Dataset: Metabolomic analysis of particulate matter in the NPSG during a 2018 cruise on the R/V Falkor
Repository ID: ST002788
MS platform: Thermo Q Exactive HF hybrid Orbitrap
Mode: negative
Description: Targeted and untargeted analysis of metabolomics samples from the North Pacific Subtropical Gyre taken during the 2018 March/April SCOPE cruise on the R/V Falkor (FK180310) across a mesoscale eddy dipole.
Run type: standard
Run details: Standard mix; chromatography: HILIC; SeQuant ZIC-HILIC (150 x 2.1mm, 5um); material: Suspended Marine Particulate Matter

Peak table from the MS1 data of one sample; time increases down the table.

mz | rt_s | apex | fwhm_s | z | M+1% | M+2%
60.967 | 959 | 3.8e5 | 13 | - | - | -
157.015 | 959 | 1.4e5 | 31 | - | - | -
311.897 | 959 | 1.3e5 | 10 | - | - | -
166.054 | 959 | 1.2e5 | 61 | - | - | -
129.091 | 959 | 1.2e5 | 41 | - | - | -
127.050 | 959 | 1.1e5 | 7 | - | - | -
220.945 | 960 | 9.8e4 | 8 | - | - | -
101.023 | 961 | 9.1e4 | 8 | - | - | -
66.009 | 962 | 6.8e5 | 9 | - | - | -
125.035 | 962 | 3.6e5 | 8 | - | - | -
99.019 | 962 | 3.1e5 | 9 | - | - | -
140.046 | 962 | 2.1e5 | 5 | - | - | -
67.029 | 962 | 2.1e5 | 11 | - | - | -
138.030 | 962 | 2.1e5 | 25 | - | - | -
60.974 | 962 | 1.7e5 | 17 | - | - | -
113.034 | 962 | 1.5e5 | 9 | - | - | -
174.078 | 962 | 9.2e4 | 8 | - | - | -
219.088 | 962 | 8.3e4 | 5 | - | - | -
105.935 | 963 | 1.3e5 | 44 | - | - | -
129.018 | 965 | 1.0e5 | 19 | - | - | -
60.869 | 966 | 4.5e5 | 5 | - | - | -
141.001 | 968 | 8.0e4 | 8 | - | - | -
165.019 | 970 | 1.4e5 | 14 | - | - | -
123.055 | 974 | 5.5e5 | 7 | - | - | -
61.017 | 974 | 4.7e5 | 6 | - | - | -
95.024 | 974 | 4.1e5 | 19 | - | - | -
177.077 | 974 | 2.8e5 | 7 | - | - | -
60.967 | 974 | 2.8e5 | 14 | - | - | -
227.273 | 974 | 1.9e5 | 10 | - | - | -
114.019 | 975 | 1.8e5 | 37 | - | - | -
94.004 | 975 | 1.8e5 | 5 | - | - | -
60.980 | 975 | 1.4e5 | 11 | - | - | -
156.942 | 975 | 1.3e5 | 31 | - | - | -
200.094 | 975 | 1.3e5 | 5 | - | - | -
150.959 | 975 | 9.6e4 | 5 | - | - | -
203.093 | 976 | 1.4e5 | 25 | - | - | -
200.058 | 976 | 9.8e4 | 4 | - | - | -
120.056 | 977 | 7.3e5 | 7 | - | - | -
81.045 | 977 | 6.9e5 | 8 | - | - | -
65.997 | 977 | 6.1e5 | 7 | - | - | -
133.051 | 977 | 5.8e5 | 5 | - | - | -
150.066 | 977 | 5.2e5 | 8 | - | - | -
86.024 | 977 | 5.1e5 | 9 | - | - | -
111.055 | 977 | 5.0e5 | 6 | - | - | -
124.051 | 977 | 4.9e5 | 5 | - | - | -
107.024 | 977 | 4.7e5 | 7 | - | - | -
110.035 | 977 | 4.5e5 | 7 | - | - | -
82.040 | 977 | 4.3e5 | 8 | - | - | -
186.078 | 977 | 4.2e5 | 7 | - | - | -
93.008 | 977 | 4.0e5 | 5 | - | - | -
98.024 | 977 | 3.8e5 | 7 | - | - | -
189.078 | 977 | 3.4e5 | 9 | - | - | -
149.046 | 977 | 3.3e5 | 7 | - | - | -
138.030 | 977 | 3.1e5 | 5 | - | - | -
202.073 | 977 | 3.0e5 | 6 | - | - | -
164.046 | 977 | 2.9e5 | 7 | - | - | -
137.035 | 977 | 2.9e5 | 7 | - | - | -
152.046 | 977 | 2.8e5 | 5 | - | - | -
173.046 | 977 | 2.7e5 | 11 | - | - | -
146.071 | 977 | 2.4e5 | 5 | - | - | -
140.046 | 977 | 2.4e5 | 6 | - | - | -
96.008 | 977 | 2.3e5 | 5 | - | - | -
69.008 | 977 | 2.3e5 | 19 | - | - | -
134.071 | 977 | 2.1e5 | 5 | - | - | -
166.061 | 977 | 2.1e5 | 7 | - | - | -
67.029 | 977 | 2.1e5 | 5 | - | - | -
139.050 | 977 | 2.0e5 | 7 | - | - | -
74.024 | 977 | 1.8e5 | 73 | - | - | -
123.019 | 977 | 1.8e5 | 19 | - | - | -
94.029 | 977 | 1.7e5 | 14 | - | - | -
249.970 | 977 | 1.6e5 | 163 | - | - | -
135.055 | 977 | 1.5e5 | 27 | - | - | -
191.093 | 977 | 1.5e5 | 8 | - | - | -
104.024 | 977 | 1.4e5 | 7 | - | - | -
61.009 | 977 | 1.4e5 | 22 | - | - | -
84.019 | 977 | 1.4e5 | 5 | - | - | -
164.082 | 977 | 1.3e5 | 18 | - | - | -
120.019 | 977 | 1.3e5 | 16 | - | - | -
158.046 | 977 | 1.2e5 | 4 | - | - | -
127.050 | 977 | 1.2e5 | 6 | - | - | -
160.062 | 977 | 1.2e5 | 13 | - | - | -
142.040 | 977 | 9.4e4 | 7 | - | - | -
118.040 | 977 | 7.3e5 | 7 | - | - | -
157.051 | 977 | 7.1e5 | 7 | - | - | -
105.045 | 977 | 7.0e5 | 4 | - | - | -
171.067 | 977 | 5.8e5 | 7 | - | - | -
159.067 | 977 | 5.0e5 | 7 | - | - | -
175.062 | 977 | 4.7e5 | 7 | - | - | -
147.067 | 977 | 4.5e5 | 8 | - | - | -
121.040 | 977 | 4.3e5 | 6 | - | - | -
90.009 | 977 | 3.9e5 | 8 | - | - | -
108.019 | 977 | 3.6e5 | 6 | - | - | -
160.051 | 977 | 3.6e5 | 7 | - | - | -
125.035 | 977 | 3.5e5 | 6 | - | - | -
138.066 | 977 | 3.3e5 | 5 | - | - | -
119.024 | 977 | 3.3e5 | 4 | - | - | -
187.062 | 977 | 3.0e5 | 8 | - | - | -
198.078 | 977 | 2.7e5 | 8 | - | - | -
173.083 | 977 | 2.3e5 | 8 | - | - | -
190.073 | 977 | 2.1e5 | 6 | - | - | -
75.008 | 977 | 2.1e5 | 57 | - | - | -
165.077 | 977 | 1.6e5 | 7 | - | - | -
108.056 | 977 | 1.5e5 | 14 | - | - | -
156.056 | 977 | 1.3e5 | 5 | - | - | -
215.093 | 977 | 1.3e5 | 25 | - | - | -
159.030 | 977 | 1.3e5 | 13 | - | - | -
196.062 | 977 | 1.2e5 | 8 | - | - | -
72.992 | 977 | 1.2e5 | 5 | - | - | -
151.051 | 977 | 1.2e5 | 7 | - | - | -
193.973 | 977 | 8.1e4 | 17 | - | - | -
60.869 | 978 | 5.8e5 | 5 | - | - | -
224.878 | 978 | 9.0e4 | 7 | - | - | -
137.046 | 979 | 1.3e5 | 10 | - | - | -
256.922 | 979 | 1.1e5 | 8 | - | - | -
220.945 | 979 | 1.0e5 | 13 | - | - | -
127.039 | 979 | 9.3e4 | 25 | - | - | -
60.957 | 980 | 2.5e5 | 37 | - | - | -
60.869 | 982 | 6.1e5 | 5 | - | - | -
61.002 | 982 | 5.1e5 | 9 | - | - | -
116.024 | 982 | 2.6e5 | 5 | - | - | -
174.067 | 982 | 2.0e5 | 11 | - | - | -
149.962 | 983 | 1.1e5 | 6 | - | - | -
61.027 | 985 | 2.4e5 | 16 | - | - | -
100.039 | 987 | 1.3e5 | 10 | - | - | -
90.009 | 988 | 4.2e5 | 5 | - | - | -
201.078 | 988 | 2.5e5 | 6 | - | - | -
135.970 | 988 | 1.4e5 | 71 | - | - | -
225.089 | 988 | 1.3e5 | 18 | - | - | -
143.070 | 988 | 1.2e5 | 52 | - | - | -
188.057 | 988 | 1.0e5 | 5 | - | - | -
65.997 | 989 | 5.9e5 | 5 | - | - | -
107.024 | 989 | 4.6e5 | 7 | - | - | -
97.040 | 989 | 3.9e5 | 4 | - | - | -
111.055 | 989 | 3.8e5 | 9 | - | - | -
177.077 | 989 | 3.1e5 | 5 | - | - | -
116.024 | 989 | 2.2e5 | 5 | - | - | -
69.008 | 989 | 2.1e5 | 14 | - | - | -
113.035 | 989 | 2.0e5 | 12 | - | - | -
140.046 | 989 | 1.9e5 | 10 | - | - | -
134.071 | 989 | 1.5e5 | 13 | - | - | -
94.004 | 989 | 1.4e5 | 12 | - | - | -
165.077 | 989 | 1.4e5 | 5 | - | - | -
110.043 | 989 | 1.3e5 | 18 | - | - | -
94.029 | 989 | 1.3e5 | 5 | - | - | -
104.024 | 989 | 1.3e5 | 5 | - | - | -
108.056 | 989 | 1.0e5 | 6 | - | - | -
255.924 | 989 | 8.8e4 | 5 | - | - | -
60.870 | 991 | 5.5e5 | 5 | - | - | -
107.037 | 992 | 1.2e5 | 8 | - | - | -
139.050 | 992 | 9.1e4 | 7 | - | - | -
149.962 | 992 | 7.9e4 | 10 | - | - | -
61.027 | 993 | 2.6e5 | 9 | - | - | -
208.949 | 993 | 1.3e5 | 8 | - | - | -
311.897 | 993 | 1.2e5 | 35 | 2 | 65 | -
149.994 | 993 | 1.2e5 | 16 | - | - | -
99.044 | 993 | 1.1e5 | 12 | - | - | -
61.998 | 994 | 1.7e5 | 21 | - | - | -
156.942 | 994 | 1.1e5 | 5 | - | - | -
129.018 | 994 | 1.0e5 | 14 | - | - | -
61.017 | 995 | 4.8e5 | 13 | - | - | -
310.898 | 995 | 1.3e5 | 13 | - | - | -
127.039 | 995 | 1.3e5 | 18 | - | - | -
85.028 | 995 | 1.3e5 | 37 | - | - | -
213.149 | 995 | 1.2e5 | 8 | - | - | -
114.935 | 996 | 3.0e5 | 16 | - | - | -
171.138 | 996 | 1.1e5 | 17 | - | - | -
146.024 | 999 | 1.3e5 | 86 | - | - | -
207.953 | 999 | 9.7e4 | 10 | - | - | -
174.067 | 999 | 9.5e4 | 9 | - | - | -
61.001 | 1000 | 5.3e5 | 15 | - | - | -
227.269 | 1000 | 2.0e5 | 48 | - | - | -
135.055 | 1000 | 1.8e5 | 8 | - | - | -
118.040 | 1002 | 6.0e5 | 10 | - | - | -
216.089 | 1002 | 1.9e5 | 8 | - | - | -
160.062 | 1002 | 9.7e4 | 8 | - | - | -
150.030 | 1003 | 1.4e5 | 35 | - | - | -
120.019 | 1003 | 1.4e5 | 15 | - | - | -
183.067 | 1003 | 1.3e5 | 12 | - | - | -
157.015 | 1003 | 1.3e5 | 19 | - | - | -
156.056 | 1003 | 9.6e4 | 7 | - | - | -
117.019 | 1003 | 9.2e4 | 5 | - | - | -
61.027 | 1004 | 2.9e5 | 11 | - | - | -
76.969 | 1004 | 1.3e5 | 26 | - | - | -
186.933 | 1004 | 1.2e5 | 17 | - | - | -
193.973 | 1004 | 1.0e5 | 8 | - | - | -
116.927 | 1005 | 2.9e5 | 24 | - | - | -
190.073 | 1005 | 2.4e5 | 7 | - | - | -
158.046 | 1005 | 1.0e5 | 7 | - | - | -
60.967 | 1006 | 5.2e5 | 6 | - | - | -
69.008 | 1006 | 2.1e5 | 11 | - | - | -
123.019 | 1006 | 1.6e5 | 32 | - | - | -
193.073 | 1006 | 1.5e5 | 16 | - | - | -
225.089 | 1006 | 1.4e5 | 12 | - | - | -
174.078 | 1006 | 1.1e5 | 6 | - | - | -
164.082 | 1006 | 1.0e5 | 11 | - | - | -
110.024 | 1006 | 9.2e4 | 9 | - | - | -
60.869 | 1007 | 5.5e5 | 10 | - | - | -
133.051 | 1007 | 4.2e5 | 10 | - | - | -
191.057 | 1007 | 1.9e5 | 12 | - | - | -
89.013 | 1007 | 9.7e4 | 7 | - | - | -
199.062 | 1007 | 9.3e4 | 8 | - | - | -
151.039 | 1008 | 7.9e4 | 8 | - | - | -
60.016 | 1009 | 1.2e5 | 15 | - | - | -
105.935 | 1009 | 9.6e4 | 5 | - | - | -
60.967 | 1010 | 3.5e5 | 14 | - | - | -
157.051 | 1011 | 7.4e5 | 6 | - | - | -
171.067 | 1011 | 7.2e5 | 6 | - | - | -
159.067 | 1011 | 6.9e5 | 6 | - | - | -
107.043 | 1011 | 5.8e5 | 6 | - | - | -
175.062 | 1011 | 5.6e5 | 5 | - | - | -
147.067 | 1011 | 4.2e5 | 5 | - | - | -
82.040 | 1011 | 4.0e5 | 15 | - | - | -
187.062 | 1011 | 3.5e5 | 6 | - | - | -
93.008 | 1011 | 3.5e5 | 5 | - | - | -
119.024 | 1011 | 3.4e5 | 16 | - | - | -
133.040 | 1011 | 3.3e5 | 14 | - | - | -
134.071 | 1011 | 2.4e5 | 15 | - | - | -
138.030 | 1011 | 2.0e5 | 12 | - | - | -
161.082 | 1011 | 1.8e5 | 10 | - | - | -
165.077 | 1011 | 1.7e5 | 12 | - | - | -
188.057 | 1011 | 1.5e5 | 11 | - | - | -
94.029 | 1011 | 1.5e5 | 56 | - | - | -
147.030 | 1011 | 9.7e4 | 12 | - | - | -
173.046 | 1012 | 3.3e5 | 5 | - | - | -
74.024 | 1012 | 1.8e5 | 18 | - | - | -
61.010 | 1012 | 1.8e5 | 11 | - | - | -
113.034 | 1012 | 1.6e5 | 14 | - | - | -
228.089 | 1012 | 1.6e5 | 8 | - | - | -
172.062 | 1013 | 2.7e5 | 27 | - | - | -
61.027 | 1013 | 2.7e5 | 7 | - | - | -
84.008 | 1013 | 1.3e5 | 14 | - | - | -
151.061 | 1013 | 9.2e4 | 11 | - | - | -
121.040 | 1014 | 4.0e5 | 6 | - | - | -
146.071 | 1014 | 3.1e5 | 16 | - | - | -
173.083 | 1014 | 2.5e5 | 22 | - | - | -
108.056 | 1014 | 1.6e5 | 21 | - | - | -
108.039 | 1014 | 1.5e5 | 5 | - | - | -
111.936 | 1014 | 1.4e5 | 17 | - | - | -
135.982 | 1014 | 1.4e5 | 48 | - | - | -
127.039 | 1015 | 1.1e5 | 20 | - | - | -
233.191 | 1015 | 8.0e4 | 7 | - | - | -
145.097 | 1016 | 2.0e5 | 7 | - | - | -
139.937 | 1016 | 1.4e5 | 9 | - | - | -
89.023 | 1016 | 8.3e4 | 4 | - | - | -
311.898 | 1017 | 1.1e5 | 10 | - | - | -
60.869 | 1018 | 4.9e5 | 7 | - | - | -
99.044 | 1018 | 1.7e5 | 23 | - | - | -
215.093 | 1018 | 1.2e5 | 18 | - | - | -
149.962 | 1018 | 8.9e4 | 5 | - | - | -
61.017 | 1019 | 5.1e5 | 16 | - | - | -
61.009 | 1020 | 1.7e5 | 22 | - | - | -
110.043 | 1020 | 1.6e5 | 17 | - | - | -
277.130 | 1020 | 1.6e5 | 14 | - | - | -
100.039 | 1020 | 1.4e5 | 18 | - | - | -
101.023 | 1020 | 1.2e5 | 16 | - | - | -
105.935 | 1020 | 1.1e5 | 37 | - | - | -
61.027 | 1022 | 2.6e5 | 12 | - | - | -
60.979 | 1024 | 1.5e5 | 24 | - | - | -
116.933 | 1025 | 1.5e5 | 94 | - | - | -
166.054 | 1026 | 1.1e5 | 14 | - | - | -
138.019 | 1026 | 9.9e4 | 12 | - | - | -
136.947 | 1026 | 8.3e4 | 9 | - | - | -
193.973 | 1027 | 9.2e4 | 7 | - | - | -
135.055 | 1028 | 8.6e4 | 4 | - | - | -
94.963 | 1028 | 7.7e4 | 11 | - | - | -
215.074 | 1029 | 1.7e5 | 74 | - | - | -
165.077 | 1029 | 1.1e5 | 12 | - | - | -
149.994 | 1029 | 1.1e5 | 15 | - | - | -
161.082 | 1029 | 8.2e4 | 5 | - | - | -
114.019 | 1030 | 1.8e5 | 12 | - | - | -
74.024 | 1030 | 1.6e5 | 12 | - | - | -
339.904 | 1030 | 1.6e5 | 40 | - | - | -
139.937 | 1030 | 1.2e5 | 11 | - | - | -
60.967 | 1030 | 5.9e5 | 16 | - | - | -
60.957 | 1030 | 2.2e5 | 37 | - | - | -
255.923 | 1031 | 8.8e4 | 5 | - | - | -
310.898 | 1032 | 1.3e5 | 15 | - | - | -
220.944 | 1032 | 1.1e5 | 16 | - | - | -
61.004 | 1034 | 1.9e5 | 11 | - | - | -
61.010 | 1034 | 1.5e5 | 25 | - | - | -
150.959 | 1034 | 1.3e5 | 8 | - | - | -
138.030 | 1034 | 1.2e5 | 7 | - | - | -
186.933 | 1035 | 1.5e5 | 55 | - | - | -
214.080 | 1035 | 1.2e5 | 38 | - | - | -
193.973 | 1036 | 1.2e5 | 9 | - | - | -
277.130 | 1036 | 9.7e4 | 9 | - | - | -
61.036 | 1037 | 2.7e5 | 23 | - | - | -
96.959 | 1038 | 7.1e5 | 5 | - | - | -
117.003 | 1038 | 1.5e5 | 24 | - | - | -
61.002 | 1039 | 4.6e5 | 5 | - | - | -
61.027 | 1039 | 2.7e5 | 28 | - | - | -
249.971 | 1039 | 1.3e5 | 8 | - | - | -
171.138 | 1041 | 1.2e5 | 27 | - | - | -
105.959 | 1041 | 1.1e5 | 7 | - | - | -
92.024 | 1042 | 7.4e5 | 5 | - | - | -
82.029 | 1042 | 6.3e5 | 5 | - | - | -
107.024 | 1042 | 5.0e5 | 5 | - | - | -
66.009 | 1042 | 4.9e5 | 4 | - | - | -
95.024 | 1042 | 4.6e5 | 4 | - | - | -
110.035 | 1042 | 3.6e5 | 5 | - | - | -
121.040 | 1042 | 3.5e5 | 5 | - | - | -
111.019 | 1042 | 3.2e5 | 4 | - | - | -
99.019 | 1042 | 2.2e5 | 5 | - | - | -
134.071 | 1042 | 1.8e5 | 7 | - | - | -
108.056 | 1042 | 1.6e5 | 5 | - | - | -
74.024 | 1042 | 1.4e5 | 6 | - | - | -
174.940 | 1042 | 1.4e5 | 6 | - | - | -
127.039 | 1042 | 1.3e5 | 6 | - | - | -
191.057 | 1042 | 1.1e5 | 12 | - | - | -
81.045 | 1043 | 4.9e5 | 6 | - | - | -
65.997 | 1043 | 4.7e5 | 5 | - | - | -
82.040 | 1043 | 4.1e5 | 5 | - | - | -
108.019 | 1043 | 3.8e5 | 8 | - | - | -
138.066 | 1043 | 3.4e5 | 5 | - | - | -
149.046 | 1043 | 3.3e5 | 14 | - | - | -
125.035 | 1043 | 3.2e5 | 5 | - | - | -
150.030 | 1043 | 2.2e5 | 18 | - | - | -
227.273 | 1043 | 2.0e5 | 19 | - | - | -
164.046 | 1043 | 2.0e5 | 8 | - | - | -
139.050 | 1043 | 1.8e5 | 27 | - | - | -
193.073 | 1043 | 1.3e5 | 8 | - | - | -
100.039 | 1043 | 1.1e5 | 5 | - | - | -
198.956 | 1043 | 9.7e4 | 8 | - | - | -
149.962 | 1044 | 1.3e5 | 18 | - | - | -
135.970 | 1045 | 1.0e5 | 6 | - | - | -
215.093 | 1046 | 1.2e5 | 12 | - | - | -
61.115 | 1047 | 7.0e5 | 14 | - | - | -
60.869 | 1047 | 6.9e5 | 9 | - | - | -
166.054 | 1047 | 1.1e5 | 6 | - | - | -
109.941 | 1048 | 3.4e5 | 130 | - | - | -
89.023 | 1048 | 1.1e5 | 13 | - | - | -
144.056 | 1049 | 3.3e5 | 6 | - | - | -
172.062 | 1049 | 2.3e5 | 6 | - | - | -
185.082 | 1049 | 1.7e5 | 26 | - | - | -
135.055 | 1049 | 1.7e5 | 18 | - | - | -
174.067 | 1049 | 1.5e5 | 19 | - | - | -
203.093 | 1049 | 1.4e5 | 6 | - | - | -
204.089 | 1049 | 1.3e5 | 13 | - | - | -
85.028 | 1049 | 1.1e5 | 7 | - | - | -
219.088 | 1049 | 8.4e4 | 6 | - | - | -
131.035 | 1050 | 7.4e5 | 8 | - | - | -
122.035 | 1050 | 7.0e5 | 7 | - | - | -
120.056 | 1050 | 7.0e5 | 5 | - | - | -
134.035 | 1050 | 6.8e5 | 7 | - | - | -
121.051 | 1050 | 6.6e5 | 8 | - | - | -
157.051 | 1050 | 6.1e5 | 8 | - | - | -
133.051 | 1050 | 5.1e5 | 7 | - | - | -
171.067 | 1050 | 5.0e5 | 6 | - | - | -
159.067 | 1050 | 4.9e5 | 8 | - | - | -
123.055 | 1050 | 4.8e5 | 17 | - | - | -
175.062 | 1050 | 4.4e5 | 8 | - | - | -
189.078 | 1050 | 3.8e5 | 7 | - | - | -
186.078 | 1050 | 3.4e5 | 13 | - | - | -
187.062 | 1050 | 3.0e5 | 7 | - | - | -
133.040 | 1050 | 2.6e5 | 9 | - | - | -
146.035 | 1050 | 2.4e5 | 8 | - | - | -
190.073 | 1050 | 2.3e5 | 6 | - | - | -
216.089 | 1050 | 2.1e5 | 6 | - | - | -
191.093 | 1050 | 1.4e5 | 4 | - | - | -
161.082 | 1050 | 1.2e5 | 20 | - | - | -
119.060 | 1050 | 9.6e4 | 11 | - | - | -
61.017 | 1051 | 5.6e5 | 9 | - | - | -
124.051 | 1051 | 3.8e5 | 9 | - | - | -
184.062 | 1051 | 2.1e5 | 5 | - | - | -
133.059 | 1051 | 1.5e5 | 4 | - | - | -
123.019 | 1051 | 1.5e5 | 13 | - | - | -
188.057 | 1051 | 1.1e5 | 6 | - | - | -
176.046 | 1051 | 1.0e5 | 5 | - | - | -
100.039 | 1051 | 1.0e5 | 16 | - | - | -
61.002 | 1052 | 5.2e5 | 6 | - | - | -
113.035 | 1052 | 1.8e5 | 6 | - | - | -
96.056 | 1052 | 1.6e5 | 23 | - | - | -
173.977 | 1052 | 8.1e4 | 6 | - | - | -
60.967 | 1053 | 7.0e5 | 10 | - | - | -
60.979 | 1053 | 1.6e5 | 17 | - | - | -
60.974 | 1054 | 1.9e5 | 47 | - | - | -
171.138 | 1054 | 1.3e5 | 37 | - | - | -
220.945 | 1055 | 1.2e5 | 15 | - | - | -
255.923 | 1055 | 8.8e4 | 11 | - | - | -
173.104 | 1056 | 5.5e5 | 19 | - | - | -
76.969 | 1056 | 1.2e5 | 22 | - | - | -
60.869 | 1058 | 4.9e5 | 7 | - | - | -
60.016 | 1058 | 1.1e5 | 8 | - | - | -
65.013 | 1059 | 5.7e5 | 12 | - | - | -
66.009 | 1059 | 4.8e5 | 17 | - | - | -
184.062 | 1059 | 1.6e5 | 5 | - | - | -
94.004 | 1059 | 1.5e5 | 7 | - | - | -
69.008 | 1059 | 1.3e5 | 11 | - | - | -
99.044 | 1059 | 1.2e5 | 23 | - | - | -
131.082 | 1060 | 1.7e5 | 20 | - | - | -
227.274 | 1060 | 1.6e5 | 13 | - | - | -
68.013 | 1061 | 6.5e5 | 14 | - | - | -
113.035 | 1061 | 1.6e5 | 10 | - | - | -
311.398 | 1061 | 1.4e5 | 8 | - | - | -
156.056 | 1061 | 9.6e4 | 5 | - | - | -
127.039 | 1062 | 1.1e5 | 30 | - | - | -
85.028 | 1062 | 9.8e4 | 8 | - | - | -
101.023 | 1062 | 1.3e5 | 16 | - | - | -
166.054 | 1062 | 1.2e5 | 11 | - | - | -
149.994 | 1062 | 1.2e5 | 15 | - | - | -
